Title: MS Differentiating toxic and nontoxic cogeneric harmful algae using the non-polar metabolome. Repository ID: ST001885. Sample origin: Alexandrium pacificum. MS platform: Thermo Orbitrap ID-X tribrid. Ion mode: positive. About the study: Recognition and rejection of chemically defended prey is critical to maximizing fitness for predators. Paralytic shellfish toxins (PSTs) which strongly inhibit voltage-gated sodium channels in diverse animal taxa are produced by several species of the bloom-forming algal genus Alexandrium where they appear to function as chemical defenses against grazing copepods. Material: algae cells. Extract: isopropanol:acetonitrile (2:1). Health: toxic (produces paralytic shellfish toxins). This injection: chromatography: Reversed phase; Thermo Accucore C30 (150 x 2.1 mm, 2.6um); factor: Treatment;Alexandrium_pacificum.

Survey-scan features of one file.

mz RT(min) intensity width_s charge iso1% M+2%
807.727 7.99 8.8e5 6 1 24 -
976.833 7.99 7.7e5 3 - - -
974.817 7.99 6.2e5 4 - - -
492.405 8.00 2.0e6 8 - - -
933.774 8.00 8.9e5 4 - - -
941.700 8.00 7.0e5 4 1 56 -
1054.880 8.00 6.6e5 3 1 75 -
478.389 8.01 4.3e6 13 - - -
944.770 8.01 3.5e6 4 1 69 -
1162.901 8.01 2.3e6 7 1 77 -
975.741 8.01 1.0e6 4 1 82 32
1779.450 8.01 6.3e5 4 - - -
1186.901 8.02 1.2e6 8 1 83 -
806.724 8.02 1.1e6 8 - - -
858.755 8.02 8.6e5 2 - - -
873.764 8.03 3.4e6 8 1 17 -
1702.415 8.03 8.3e5 4 1 154 99
981.868 8.03 7.2e5 4 1 30 -
966.848 8.04 1.5e6 4 1 68 34
1671.444 8.04 1.3e6 7 1 126 72
1139.904 8.04 1.1e6 10 1 36 27
1729.434 8.04 7.9e5 3 1 57 -
1600.177 8.05 3.7e6 4 - - -
1697.460 8.05 2.2e6 4 1 121 61
972.802 8.05 1.9e6 4 1 81 26
1676.400 8.05 8.1e5 4 1 103 49
934.786 8.05 7.0e5 4 1 83 -
1022.817 8.06 3.7e6 4 1 82 30
964.833 8.06 3.3e6 3 1 60 -
1500.124 8.06 2.0e6 4 1 83 46
961.762 8.06 1.7e6 4 1 65 19
976.869 8.06 1.3e6 4 1 85 24
1747.476 8.06 1.2e6 3 1 122 107
990.885 8.06 8.1e5 4 1 89 -
1048.833 8.06 7.6e5 3 - - -
1587.482 8.06 6.9e5 3 1 109 103
852.765 8.07 1.9e6 3 1 50 15
978.849 8.07 1.8e6 4 1 85 -
1647.444 8.07 1.1e6 4 1 105 66
899.710 8.07 1.1e6 4 1 83 -
1026.885 8.08 3.6e6 3 1 62 25
908.771 8.08 2.6e6 6 1 70 20
1720.467 8.08 2.5e6 4 - - -
1621.429 8.08 2.2e6 3 1 95 55
1138.901 8.08 1.7e6 10 - - -
1040.901 8.08 1.6e6 4 1 101 35
858.755 8.08 1.5e6 4 1 60 24
826.750 8.08 1.2e6 4 1 41 -
1595.413 8.08 1.2e6 3 1 65 -
1733.496 8.08 8.3e5 4 1 124 76
1626.384 8.08 8.1e5 4 1 123 80
984.838 8.08 8.0e5 4 1 80 28
1030.880 8.08 6.8e5 5 - - -
882.755 8.09 4.3e6 6 1 55 -
996.802 8.09 3.9e6 4 1 82 32
1188.917 8.09 2.6e6 8 1 73 39
808.754 8.09 2.0e6 4 1 52 18
707.634 8.09 2.0e6 5 1 65 11
1164.917 8.09 1.0e6 12 1 98 -
724.661 8.09 6.5e5 5 - - -
798.736 8.09 6.1e5 5 - - -
797.733 8.10 4.6e6 4 1 10 -
1571.413 8.10 4.5e6 3 1 94 58
822.755 8.10 4.4e6 4 1 57 17
1576.369 8.10 1.8e6 3 1 100 61
523.472 8.10 1.0e6 4 1 44 -
836.771 8.10 7.4e5 3 1 47 -
922.843 8.10 6.3e5 5 1 80 -
1519.382 8.11 3.1e6 3 1 92 50
1550.353 8.11 2.3e6 3 1 125 65
1524.337 8.11 1.0e6 2 1 102 81
495.441 8.11 9.4e5 4 1 48 -
549.488 8.11 9.2e5 4 1 40 -
854.760 8.13 1.6e6 4 1 79 23
1482.273 8.13 1.4e6 3 1 92 44
1597.426 8.13 8.5e5 7 1 104 69
1451.302 8.13 4.3e6 4 1 93 52
1477.317 8.13 4.1e6 3 1 97 49
868.739 8.13 3.9e6 2 1 58 -
876.802 8.13 3.4e6 3 1 60 -
850.785 8.13 3.3e6 2 1 62 -
849.774 8.13 2.8e6 2 - - -
818.724 8.13 1.7e6 3 - - -
1456.257 8.13 1.5e6 3 1 93 44
967.852 8.13 1.4e6 5 - - -
874.786 8.13 1.3e6 2 - - -
902.817 8.13 8.7e5 4 - - -
685.596 8.14 1.1e6 3 - - -
944.771 8.14 1.0e6 5 1 73 -
1020.874 8.14 6.1e5 5 1 69 -
756.690 8.15 4.1e6 6 1 46 14
1529.348 8.15 2.5e6 3 1 97 62
873.765 8.15 1.5e6 3 - - -
741.654 8.15 1.1e6 4 1 47 -
787.721 8.15 6.3e5 6 1 39 -
1074.848 8.16 3.1e6 4 1 74 31
1579.364 8.16 2.0e6 3 1 106 69
1553.348 8.16 1.7e6 4 1 103 65
1090.904 8.16 1.5e6 4 1 78 39
726.643 8.16 1.4e6 4 1 26 -
1534.304 8.16 9.1e5 3 1 86 57
1624.447 8.16 8.5e5 5 1 71 47
727.638 8.17 3.4e6 4 1 48 11
1508.288 8.17 2.4e6 4 1 92 51
742.674 8.17 1.5e6 4 1 41 17
955.852 8.17 9.1e5 4 - - -
1119.914 8.17 8.5e5 4 - - -
686.600 8.17 6.6e5 4 - - -
707.578 8.17 6.2e5 6 - - -
173.449 8.18 1.2e6 4 - - -
848.771 8.18 1.0e6 2 - - -
1650.462 8.18 7.6e5 6 - - -
1558.304 8.18 6.6e5 4 1 84 -
825.694 8.19 2.4e6 7 1 58 17
894.812 8.19 1.4e6 4 1 59 -
1190.932 8.19 1.4e6 9 - - -
721.557 8.19 7.5e5 6 - - -
1132.927 8.19 7.3e5 4 1 67 -
1118.911 8.19 6.3e5 5 - - -
982.822 8.20 1.2e6 3 1 90 33
1214.932 8.20 1.2e6 8 1 89 -
1053.788 8.20 8.5e5 4 1 60 -
958.822 8.21 1.6e6 4 1 60 22
1794.485 8.21 1.3e6 5 1 169 -
920.828 8.21 8.8e5 6 1 68 -
1191.936 8.22 1.5e6 7 - - -
1556.367 8.22 9.9e5 4 1 50 -
1089.889 8.22 9.7e5 9 - - -
1560.318 8.22 7.6e5 2 1 73 -
898.787 8.23 1.8e6 2 1 69 -
877.726 8.24 4.5e6 5 1 68 17
904.776 8.24 6.0e5 3 - - -
1100.864 8.25 3.2e6 4 1 93 31
972.802 8.25 2.9e6 3 1 76 25
954.791 8.25 1.9e6 4 1 68 -
864.802 8.25 1.1e6 4 - - -
914.818 8.25 8.2e5 4 1 68 -
1706.446 8.25 7.2e5 7 1 122 102
900.802 8.25 3.7e6 4 1 49 -
928.833 8.25 1.2e6 4 1 80 -
1681.434 8.25 7.2e5 7 1 60 -
951.809 8.25 7.2e5 3 1 89 -
1701.490 8.26 4.5e6 4 1 125 83
929.748 8.26 1.9e6 7 - - -
1756.462 8.26 1.6e6 6 1 123 92
1019.883 8.26 1.4e6 5 - - -
979.852 8.26 1.2e6 5 - - -
1649.459 8.26 9.1e5 3 1 122 72
573.488 8.26 8.9e5 5 1 30 -
1675.476 8.27 3.9e6 3 1 110 74
1827.538 8.27 3.4e6 3 1 157 78
951.820 8.27 2.7e6 6 1 39 -
1088.885 8.27 1.3e6 8 - - -
1166.932 8.27 1.2e6 9 - - -
926.854 8.27 1.0e6 4 1 73 -
1699.476 8.27 9.6e5 3 1 95 -
946.786 8.27 9.3e5 4 1 50 -
887.781 8.27 9.1e5 3 - - -
577.519 8.27 8.2e5 5 1 30 -
1853.552 8.27 7.3e5 4 1 144 -
1730.446 8.28 1.1e6 5 1 122 -
1680.431 8.28 1.0e6 4 - - -
878.817 8.28 9.3e5 6 - - -
551.503 8.28 8.0e5 4 - - -
888.802 8.28 6.3e5 6 - - -
1775.507 8.29 4.2e6 3 1 136 -
1806.478 8.29 1.2e6 5 1 97 93
928.744 8.30 3.6e6 8 - - -
808.739 8.30 2.2e6 6 1 56 19
875.789 8.30 1.5e6 5 1 52 23
978.848 8.30 1.4e6 4 - - -
173.448 8.30 1.2e6 5 - - -
953.836 8.30 1.0e6 4 1 60 -
1009.841 8.30 7.9e5 4 1 34 -
933.858 8.30 6.4e5 6 - - -
938.817 8.30 6.2e5 6 1 71 -
782.724 8.31 1.4e6 6 1 70 -
940.833 8.31 1.2e6 4 - - -
1732.455 8.31 9.7e5 7 1 66 -
926.809 8.31 8.2e5 3 - - -
1780.462 8.31 6.4e5 4 1 158 -
880.775 8.31 6.4e5 3 1 34 -
1735.516 8.31 6.1e5 4 1 131 -
1216.948 8.32 2.4e6 9 1 73 38
1167.935 8.32 1.1e6 10 - - -
1050.849 8.32 8.6e5 4 1 103 25
908.807 8.33 4.0e6 4 1 70 30
1152.895 8.33 2.3e6 4 1 74 35
879.885 8.33 9.2e5 4 1 55 29
1008.838 8.33 8.6e5 4 - - -
978.885 8.33 7.7e5 4 1 55 -
792.781 8.34 9.5e5 4 1 77 -
1868.504 8.35 1.1e6 4 1 167 -
828.744 8.35 7.4e5 4 1 67 15
834.755 8.36 1.4e6 7 1 56 18
1192.948 8.36 1.4e6 8 1 102 45
1242.963 8.36 1.1e6 9 1 92 -
979.772 8.36 7.4e5 4 1 73 -
953.757 8.36 2.4e6 4 1 66 24
1018.880 8.36 1.9e6 10 - - -
